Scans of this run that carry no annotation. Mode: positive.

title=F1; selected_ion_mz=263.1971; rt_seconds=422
263.200(100)
241.102(34)
245.164(29)
261.137(29)
109.097(27)
248.121(24)
156.911(23)
170.922(17)
123.112(14)
196.767(13)
261.051(8)
252.103(7)
END

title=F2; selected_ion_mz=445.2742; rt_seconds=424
445.275(100)
442.385(33)
443.244(30)
443.176(19)
443.327(15)
133.087(13)
274.224(11)
443.321(11)
437.948(10)
411.297(10)
175.087(9)
255.225(9)
333.254(9)
179.081(9)
201.059(9)
349.276(9)
408.058(9)
331.154(9)
349.161(9)
205.081(8)
317.208(8)
358.189(8)
END

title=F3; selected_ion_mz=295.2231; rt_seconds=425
295.224(100)
251.201(34)
165.799(29)
191.113(23)
177.129(19)
257.255(19)
234.196(18)
293.240(18)
219.208(17)
293.214(15)
174.932(13)
103.891(12)
119.069(12)
293.176(11)
END

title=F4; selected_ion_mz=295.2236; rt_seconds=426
295.223(100)
251.196(32)
293.234(22)
215.175(21)
293.195(20)
95.086(20)
205.198(19)
98.908(17)
147.116(17)
139.109(17)
169.046(17)
266.179(16)
281.192(16)
109.101(16)
163.114(15)
219.205(15)
145.100(15)
221.225(15)
203.232(14)
127.054(14)
209.145(13)
223.204(13)
END

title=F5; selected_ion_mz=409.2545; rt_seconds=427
409.256(100)
238.027(14)
155.989(11)
298.179(11)
310.367(10)
128.074(10)
145.102(9)
255.161(9)
264.986(9)
376.288(9)
402.069(9)
135.059(8)
180.103(8)
407.261(8)
296.240(7)
273.174(7)
326.267(7)
223.130(6)
342.159(6)
130.080(6)
323.835(6)
383.976(6)
END

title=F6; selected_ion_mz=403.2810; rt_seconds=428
403.284(100)
305.917(14)
305.252(13)
183.115(11)
319.128(11)
401.270(10)
324.161(10)
307.869(9)
319.192(9)
325.255(9)
400.300(8)
299.087(7)
325.280(7)
243.140(6)
394.776(6)
315.193(6)
401.324(6)
360.225(2)
END

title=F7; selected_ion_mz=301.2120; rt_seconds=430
301.213(100)
210.243(13)
278.728(11)
299.119(11)
121.021(10)
189.128(10)
263.200(9)
107.990(9)
285.131(9)
238.230(8)
268.164(7)
168.124(7)
283.252(6)
299.314(3)
END

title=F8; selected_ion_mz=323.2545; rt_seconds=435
323.256(100)
321.241(24)
152.981(22)
299.015(20)
173.126(19)
201.093(19)
321.201(19)
160.022(17)
288.012(16)
320.277(16)
167.142(15)
285.272(15)
243.133(15)
321.279(15)
267.262(14)
124.112(12)
159.115(12)
246.181(11)
209.119(10)
321.400(6)
285.185(6)
262.210(4)
END

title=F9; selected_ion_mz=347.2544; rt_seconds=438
347.255(100)
345.233(13)
261.116(10)
338.741(8)
345.266(8)
310.989(7)
313.271(6)
300.321(4)
201.853(3)
344.298(2)
92.859(1)
END

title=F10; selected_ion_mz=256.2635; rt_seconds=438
256.265(100)
225.129(15)
111.116(13)
93.069(10)
187.082(10)
221.184(8)
243.053(6)
195.207(4)
126.962(2)
END

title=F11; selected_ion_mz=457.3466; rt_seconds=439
377.228(100)
274.940(98)
432.033(79)
395.282(71)
311.220(69)
388.855(69)
343.206(65)
351.351(65)
454.347(65)
347.274(60)
455.265(58)
455.331(52)
449.992(50)
436.196(46)
END

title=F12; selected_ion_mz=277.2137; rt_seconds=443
277.212(100)
122.111(18)
151.148(17)
245.223(16)
179.108(14)
275.191(14)
237.218(12)
254.104(12)
255.120(12)
145.047(11)
253.961(11)
231.090(8)
107.123(6)
116.842(6)
236.094(5)
115.887(3)
END

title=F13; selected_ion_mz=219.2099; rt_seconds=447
219.213(100)
121.049(38)
132.104(37)
157.100(33)
163.144(24)
217.109(23)
END

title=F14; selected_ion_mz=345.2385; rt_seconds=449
345.240(100)
167.142(4)
212.236(4)
137.100(4)
207.170(4)
116.995(4)
281.229(3)
299.196(3)
208.145(3)
242.265(3)
343.251(3)
343.219(3)
220.891(3)
343.324(3)
309.317(3)
293.118(3)
279.077(3)
170.966(3)
197.829(3)
176.118(2)
323.974(2)
271.253(2)
END

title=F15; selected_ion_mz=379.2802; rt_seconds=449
379.282(100)
332.292(18)
319.227(17)
376.316(17)
377.266(17)
300.010(16)
213.151(14)
251.080(13)
377.324(13)
299.142(12)
293.189(11)
290.252(10)
311.199(10)
118.876(9)
294.185(9)
173.013(8)
377.200(7)
370.053(7)
300.238(6)
358.720(2)
END

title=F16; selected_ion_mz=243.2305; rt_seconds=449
243.232(100)
111.873(44)
225.225(42)
175.027(39)
191.176(38)
149.138(35)
241.176(34)
119.080(33)
206.906(19)
207.909(15)
END

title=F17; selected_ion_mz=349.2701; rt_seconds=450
349.270(100)
347.253(31)
245.245(20)
151.099(16)
315.257(12)
212.988(12)
307.220(12)
346.244(12)
347.211(11)
304.259(11)
345.877(10)
309.254(10)
286.683(10)
88.052(8)
343.708(4)
346.303(3)
END

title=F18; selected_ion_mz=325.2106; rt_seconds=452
325.211(100)
323.255(50)
277.217(13)
299.297(11)
202.161(9)
287.195(9)
229.155(8)
165.126(8)
280.209(8)
281.233(7)
322.387(7)
166.184(7)
262.198(7)
142.033(7)
281.183(7)
251.235(6)
322.265(6)
109.882(6)
176.148(6)
307.196(6)
271.761(6)
244.235(6)
END

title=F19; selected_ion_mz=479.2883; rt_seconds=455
479.290(100)
413.330(3)
283.272(3)
216.134(3)
251.140(2)
477.786(2)
458.556(2)
468.799(2)
287.148(2)
345.208(2)
329.295(2)
435.249(2)
283.175(2)
208.142(2)
423.840(2)
140.139(1)
415.307(1)
477.370(1)
414.334(1)
327.214(1)
407.230(1)
477.314(1)
END

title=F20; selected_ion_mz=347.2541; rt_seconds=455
347.257(100)
345.241(22)
151.092(7)
151.959(7)
103.040(7)
327.300(6)
304.266(6)
345.168(6)
345.034(5)
184.989(5)
271.263(5)
301.208(5)
209.093(5)
272.257(5)
311.182(5)
202.218(4)
320.050(3)
286.262(2)
END

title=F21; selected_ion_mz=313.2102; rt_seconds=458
313.209(100)
311.252(8)
270.251(7)
267.240(7)
148.976(6)
304.693(6)
111.079(6)
137.133(6)
173.199(6)
297.276(5)
181.956(5)
197.119(5)
233.228(5)
311.189(5)
121.097(5)
260.855(5)
230.198(4)
181.009(4)
253.223(4)
137.177(4)
154.126(4)
251.939(3)
END

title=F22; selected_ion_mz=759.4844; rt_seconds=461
759.487(100)
757.459(11)
435.348(7)
417.292(7)
151.038(7)
195.059(7)
409.354(6)
665.564(6)
722.938(6)
738.724(6)
710.189(6)
734.780(6)
259.116(6)
293.179(6)
295.214(6)
488.382(6)
757.565(6)
461.175(5)
757.674(5)
719.896(5)
757.406(5)
309.292(5)
END

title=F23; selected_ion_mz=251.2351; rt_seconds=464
251.237(100)
233.227(81)
249.164(74)
249.109(40)
97.102(37)
127.110(33)
123.112(32)
215.879(31)
233.119(31)
213.043(22)
129.126(21)
213.101(20)
END

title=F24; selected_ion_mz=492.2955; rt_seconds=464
492.292(100)
489.303(22)
458.791(18)
321.251(18)
335.241(17)
489.345(17)
379.233(14)
377.216(14)
359.218(14)
283.028(13)
283.262(13)
311.291(12)
427.289(11)
485.366(11)
221.187(10)
412.307(9)
422.325(8)
381.189(6)
490.060(5)
490.404(5)
486.871(4)
483.565(3)
END

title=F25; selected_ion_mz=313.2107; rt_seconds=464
313.212(100)
311.255(5)
217.200(4)
295.299(4)
89.120(3)
228.237(3)
204.190(3)
104.110(3)
247.254(3)
155.141(3)
221.116(3)
244.909(3)
286.245(3)
311.140(3)
311.223(3)
133.103(3)
134.106(3)
253.245(3)
297.276(3)
285.246(3)
183.104(3)
131.964(3)
END

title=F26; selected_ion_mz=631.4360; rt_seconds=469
631.438(100)
628.407(79)
628.903(78)
629.411(61)
629.909(37)
313.197(27)
518.324(24)
301.204(23)
323.370(23)
153.033(21)
351.284(21)
628.609(21)
218.099(19)
628.343(19)
287.077(18)
282.854(18)
294.957(18)
350.207(18)
551.419(18)
306.129(17)
307.192(17)
224.157(17)
END

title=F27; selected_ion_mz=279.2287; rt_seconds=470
277.183(100)
277.141(75)
151.148(56)
222.005(52)
263.239(45)
235.241(42)
110.064(36)
219.134(21)
173.152(20)
180.161(5)
END

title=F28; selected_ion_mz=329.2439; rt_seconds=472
329.246(100)
265.246(41)
265.268(26)
247.240(24)
263.139(24)
167.142(23)
191.176(22)
213.177(18)
289.151(18)
327.289(17)
311.286(15)
169.098(11)
289.303(5)
END

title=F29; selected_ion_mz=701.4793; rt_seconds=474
701.477(100)
430.915(35)
158.961(28)
698.704(18)
371.206(16)
293.213(15)
699.678(15)
699.746(14)
133.087(14)
663.957(14)
631.126(14)
548.735(13)
226.950(13)
337.284(13)
438.198(13)
312.285(12)
498.901(12)
698.862(12)
408.191(12)
362.914(12)
373.276(12)
669.415(11)
END

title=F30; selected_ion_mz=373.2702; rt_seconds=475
373.274(100)
171.211(19)
370.344(17)
184.886(15)
371.160(14)
371.240(14)
301.211(13)
306.892(13)
328.233(13)
334.163(12)
371.210(12)
327.235(9)
371.275(9)
268.024(8)
366.798(5)
215.777(5)
218.245(2)
END

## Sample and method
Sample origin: Homo sapiens
MS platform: maXis
Preparation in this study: Skin swabs extracted in 50% ethanol, analysed by LC-MS/MS on a Bruker maXis qTOF.
Time: day 10
Material: facial skin swab
Title: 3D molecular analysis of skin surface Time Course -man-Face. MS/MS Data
